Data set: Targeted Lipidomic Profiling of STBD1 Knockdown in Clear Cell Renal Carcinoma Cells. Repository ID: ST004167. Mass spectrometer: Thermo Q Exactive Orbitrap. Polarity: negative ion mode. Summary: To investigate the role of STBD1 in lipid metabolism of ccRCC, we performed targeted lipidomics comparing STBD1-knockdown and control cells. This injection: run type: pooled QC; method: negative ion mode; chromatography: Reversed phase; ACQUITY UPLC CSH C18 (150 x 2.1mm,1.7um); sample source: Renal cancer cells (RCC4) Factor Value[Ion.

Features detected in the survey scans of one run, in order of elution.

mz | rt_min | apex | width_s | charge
742.650 | 13.93 | 9.7e4 | 7 | 1
1006.786 | 13.93 | 5.7e4 | 10 | 1
984.689 | 13.93 | 3.2e4 | 23 | 1
985.749 | 13.93 | 2.4e4 | 7 | -
866.656 | 13.93 | 2.3e4 | 7 | -
315.834 | 13.93 | 1.9e4 | 12 | -
854.665 | 13.96 | 1.9e5 | 10 | 1
834.630 | 13.96 | 1.8e5 | 6 | -
823.767 | 13.96 | 1.4e5 | 59 | -
752.678 | 13.96 | 8.6e4 | 7 | 1
716.633 | 13.96 | 7.4e4 | 6 | -
922.653 | 13.96 | 5.0e4 | 11 | 1
788.640 | 13.96 | 4.6e4 | 5 | -
776.816 | 13.96 | 2.2e4 | 51 | -
257.819 | 13.96 | 2.0e4 | 13 | -
726.662 | 13.98 | 8.6e4 | 8 | -
646.857 | 13.98 | 7.6e4 | 160 | -
568.841 | 13.98 | 5.7e4 | 145 | -
734.498 | 13.98 | 3.0e4 | 114 | -
225.149 | 13.98 | 1.9e4 | 30 | -
402.885 | 13.98 | 1.6e4 | 18 | -
952.707 | 14.01 | 1.9e5 | 8 | 1
1011.763 | 14.01 | 7.0e4 | 13 | 1
636.828 | 14.01 | 5.1e4 | 133 | -
901.712 | 14.01 | 5.0e4 | 10 | -
271.192 | 14.01 | 3.8e4 | 56 | -
699.497 | 14.01 | 3.1e4 | 23 | -
986.753 | 14.01 | 3.1e4 | 13 | -
213.149 | 14.01 | 2.6e4 | 18 | -
457.318 | 14.01 | 2.5e4 | 15 | -
396.891 | 14.01 | 2.5e4 | 70 | -
716.842 | 14.01 | 2.4e4 | 80 | -
219.087 | 14.01 | 2.4e4 | 41 | -
365.888 | 14.01 | 2.1e4 | 21 | -
860.848 | 14.01 | 1.9e4 | 64 | -
228.160 | 14.01 | 1.9e4 | 15 | -
211.061 | 14.01 | 1.7e4 | 10 | -
344.136 | 14.01 | 1.7e4 | 34 | -
793.554 | 14.04 | 1.7e5 | 8 | 1
773.495 | 14.04 | 1.3e5 | 8 | 1
733.646 | 14.04 | 1.2e5 | 6 | 1
656.886 | 14.04 | 1.2e5 | 130 | -
1032.612 | 14.04 | 1.2e5 | 11 | 1
762.678 | 14.04 | 1.0e5 | 6 | -
668.612 | 14.04 | 9.1e4 | 10 | -
732.663 | 14.04 | 6.1e4 | 8 | -
673.482 | 14.04 | 5.7e4 | 224 | 1
1100.597 | 14.04 | 5.3e4 | 10 | -
718.856 | 14.04 | 5.2e4 | 23 | -
215.165 | 14.04 | 4.1e4 | 10 | -
707.613 | 14.04 | 3.9e4 | 8 | -
702.620 | 14.04 | 3.9e4 | 8 | -
745.648 | 14.04 | 3.7e4 | 8 | -
246.813 | 14.04 | 3.5e4 | 8 | -
251.164 | 14.04 | 3.1e4 | 8 | -
248.759 | 14.04 | 2.9e4 | 6 | -
672.861 | 14.04 | 2.9e4 | 18 | -
250.982 | 14.04 | 2.8e4 | 64 | -
312.876 | 14.04 | 2.8e4 | 10 | -
471.333 | 14.04 | 2.5e4 | 15 | -
229.108 | 14.04 | 2.5e4 | 10 | -
304.914 | 14.04 | 2.3e4 | 15 | -
214.145 | 14.04 | 2.2e4 | 20 | -
249.964 | 14.04 | 2.1e4 | 15 | -
250.942 | 14.04 | 2.1e4 | 6 | -
756.673 | 14.06 | 1.6e5 | 8 | 1
666.510 | 14.06 | 1.2e5 | 188 | -
806.619 | 14.06 | 7.8e4 | 8 | 1
886.608 | 14.06 | 7.8e4 | 10 | 1
1037.779 | 14.06 | 6.0e4 | 13 | 1
954.595 | 14.06 | 5.4e4 | 8 | -
1022.584 | 14.06 | 5.2e4 | 8 | -
1168.586 | 14.06 | 4.7e4 | 11 | -
776.542 | 14.06 | 3.8e4 | 8 | -
782.832 | 14.06 | 3.8e4 | 119 | -
254.917 | 14.06 | 3.5e4 | 18 | -
239.129 | 14.06 | 3.5e4 | 18 | -
913.624 | 14.06 | 3.1e4 | 8 | -
595.860 | 14.06 | 3.1e4 | 97 | -
1236.574 | 14.06 | 3.0e4 | 8 | -
270.216 | 14.06 | 2.4e4 | 23 | -
309.207 | 14.06 | 2.1e4 | 15 | -
746.645 | 14.09 | 1.1e5 | 8 | 1
724.646 | 14.09 | 9.2e4 | 8 | -
283.265 | 14.09 | 2.9e4 | 16 | -
830.593 | 14.09 | 2.4e4 | 30 | -
453.927 | 14.12 | 2.1e4 | 90 | -
834.630 | 14.15 | 2.3e4 | 7 | 1
737.643 | 14.17 | 2.9e4 | 7 | -
851.789 | 14.20 | 3.3e4 | 89 | -
869.715 | 14.20 | 1.9e4 | 102 | -
948.776 | 14.28 | 3.4e4 | 59 | -
739.659 | 14.31 | 8.3e4 | 7 | -
972.765 | 14.31 | 8.0e4 | 5 | -
837.648 | 14.31 | 4.1e4 | 7 | -
756.590 | 14.31 | 3.2e4 | 8 | -
604.872 | 14.31 | 2.1e4 | 89 | -
982.793 | 14.34 | 1.5e5 | 7 | 1
876.707 | 14.34 | 1.2e5 | 8 | 1
698.623 | 14.34 | 9.7e4 | 8 | -
974.765 | 14.34 | 3.5e4 | 8 | -
955.724 | 14.34 | 2.6e4 | 7 | -
903.727 | 14.34 | 2.0e4 | 13 | -
708.652 | 14.36 | 1.2e5 | 8 | 1
704.816 | 14.36 | 3.1e4 | 83 | -
662.832 | 14.36 | 1.9e4 | 54 | -
784.830 | 14.36 | 1.8e4 | 40 | -
802.486 | 14.36 | 1.5e4 | 63 | -
764.639 | 14.39 | 1.7e5 | 6 | 1
1008.810 | 14.39 | 1.5e5 | 6 | 1
578.870 | 14.39 | 1.1e5 | 177 | -
998.780 | 14.39 | 7.1e4 | 6 | 1
650.646 | 14.39 | 6.7e4 | 6 | -
785.540 | 14.39 | 5.9e4 | 6 | 1
980.770 | 14.39 | 4.5e4 | 10 | 1
796.704 | 14.39 | 4.3e4 | 8 | -
795.569 | 14.39 | 4.3e4 | 6 | -
775.511 | 14.39 | 4.2e4 | 6 | -
808.634 | 14.39 | 3.3e4 | 6 | -
786.675 | 14.39 | 3.1e4 | 8 | 1
735.662 | 14.39 | 2.5e4 | 6 | -
805.581 | 14.39 | 2.2e4 | 13 | -
605.889 | 14.39 | 2.2e4 | 84 | -
322.914 | 14.39 | 1.8e4 | 28 | -
774.801 | 14.39 | 1.8e4 | 63 | -
776.816 | 14.39 | 1.7e4 | 38 | -
778.558 | 14.39 | 1.6e4 | 6 | -
579.841 | 14.39 | 1.6e4 | 28 | -
575.864 | 14.39 | 1.5e4 | 110 | -
854.831 | 14.39 | 1.5e4 | 61 | -
840.790 | 14.39 | 1.5e4 | 79 | -
766.694 | 14.42 | 1.2e5 | 7 | 1
756.665 | 14.42 | 1.0e5 | 7 | -
640.841 | 14.42 | 3.1e4 | 83 | -
783.684 | 14.42 | 2.6e4 | 8 | -
772.803 | 14.42 | 2.4e4 | 45 | -
527.872 | 14.42 | 2.4e4 | 86 | -
1048.758 | 14.42 | 1.5e4 | 8 | -
764.772 | 14.42 | 1.5e4 | 23 | -
740.678 | 14.45 | 1.0e5 | 8 | 1
757.669 | 14.45 | 8.8e4 | 8 | 1
730.650 | 14.45 | 8.6e4 | 7 | 1
880.673 | 14.45 | 2.8e4 | 8 | -
511.853 | 14.45 | 1.5e4 | 84 | -
673.876 | 14.48 | 1.6e4 | 87 | -
842.666 | 14.50 | 4.8e4 | 8 | 1
1006.786 | 14.50 | 1.6e4 | 13 | -
725.643 | 14.53 | 1.4e5 | 7 | 1
738.663 | 14.53 | 1.0e5 | 8 | 1
822.630 | 14.53 | 9.7e4 | 7 | 1
760.661 | 14.53 | 8.0e4 | 8 | 1
770.689 | 14.53 | 6.6e4 | 8 | 1
742.573 | 14.53 | 5.8e4 | 7 | 1
755.653 | 14.53 | 3.6e4 | 7 | -
692.657 | 14.53 | 2.8e4 | 7 | -
852.640 | 14.53 | 2.8e4 | 7 | -
728.634 | 14.56 | 1.5e5 | 8 | 1
826.769 | 14.59 | 2.6e4 | 76 | -
835.802 | 14.59 | 1.6e4 | 99 | -
589.902 | 14.61 | 1.7e4 | 87 | -
669.620 | 14.64 | 8.1e4 | 8 | 1
706.813 | 14.64 | 2.1e4 | 87 | -
638.825 | 14.67 | 2.5e4 | 89 | -
594.843 | 14.67 | 1.8e4 | 81 | -
1013.779 | 14.69 | 3.6e4 | 16 | 1
696.785 | 14.69 | 1.9e4 | 63 | -
1039.795 | 14.72 | 4.9e4 | 13 | 1
984.810 | 14.72 | 4.1e4 | 7 | -
1011.823 | 14.75 | 3.4e4 | 13 | -
970.749 | 14.78 | 3.2e4 | 16 | 1
988.775 | 14.78 | 3.1e4 | 7 | 1
710.668 | 14.81 | 1.4e5 | 7 | 1
700.639 | 14.81 | 1.3e5 | 7 | 1
770.681 | 14.81 | 5.7e4 | 8 | 1
780.710 | 14.81 | 5.6e4 | 12 | 1
727.658 | 14.81 | 4.4e4 | 8 | -
1422.954 | 14.81 | 2.3e4 | 12 | 1
443.866 | 14.81 | 1.9e4 | 107 | -
802.694 | 14.81 | 1.6e4 | 11 | -
1395.936 | 14.81 | 1.5e4 | 16 | 1
944.733 | 14.83 | 1.3e5 | 16 | 1
670.629 | 14.83 | 9.5e4 | 5 | -
918.717 | 14.83 | 5.2e4 | 15 | 1
1012.721 | 14.83 | 3.2e4 | 18 | -
938.760 | 14.83 | 2.8e4 | 7 | 1
754.693 | 14.86 | 9.3e4 | 7 | 1
744.666 | 14.86 | 8.0e4 | 7 | 1
730.650 | 14.86 | 3.3e4 | 8 | -
1080.708 | 14.86 | 1.8e4 | 16 | 1
924.668 | 14.89 | 5.5e4 | 8 | 1
992.655 | 14.89 | 2.7e4 | 10 | 1
694.787 | 14.89 | 1.8e4 | 79 | -
914.640 | 14.89 | 1.6e4 | 7 | -
836.645 | 14.92 | 1.9e5 | 7 | 1
774.675 | 14.92 | 1.5e5 | 7 | 1
784.704 | 14.92 | 1.3e5 | 7 | 1
756.588 | 14.92 | 1.2e5 | 7 | 1
742.649 | 14.92 | 6.2e4 | 7 | -
752.678 | 14.92 | 6.0e4 | 7 | -
790.655 | 14.92 | 5.0e4 | 7 | -
